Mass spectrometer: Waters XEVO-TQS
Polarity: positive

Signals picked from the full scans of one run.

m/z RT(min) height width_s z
360.291 7.87 1.3e8 287 -
360.606 7.87 1.3e8 279 2
360.669 7.87 1.3e8 269 -
333.001 7.87 1.3e8 227 -
333.064 7.87 1.3e8 225 -
333.631 7.87 1.3e8 225 -
360.795 7.87 1.2e8 217 -
360.859 7.87 1.1e8 217 -
361.300 7.87 1.0e8 213 -
361.489 7.87 1.0e8 213 -
304.324 7.87 9.4e7 223 2
333.694 7.87 9.4e7 223 -
304.387 7.87 9.2e7 227 2
304.261 7.87 8.8e7 225 2
304.450 7.87 8.4e7 225 -
304.198 7.87 8.3e7 225 2
303.945 7.87 7.7e7 229 -
304.009 7.87 7.7e7 229 -
304.576 7.87 7.5e7 223 -
303.882 7.87 6.9e7 225 -
304.135 7.91 8.8e7 223 -
304.072 7.91 8.3e7 225 -
304.513 7.91 7.9e7 227 -
361.237 7.94 1.0e8 215 -
361.363 7.94 9.7e7 215 -
359.787 8.01 1.3e8 225 -
360.732 8.04 1.3e8 231 -
332.749 8.07 1.3e8 277 -
332.812 8.07 1.3e8 253 -
359.850 8.14 1.3e8 255 -
333.253 8.17 1.3e8 239 -
333.190 8.17 1.3e8 229 -
333.127 8.17 1.3e8 227 -
333.568 8.21 1.3e8 225 -
332.812 8.24 1.3e8 253 -
333.505 8.24 1.3e8 229 -
361.426 8.31 9.7e7 215 -
360.985 8.31 9.6e7 215 -
361.678 8.31 6.3e7 221 -
332.749 8.37 1.3e8 277 -
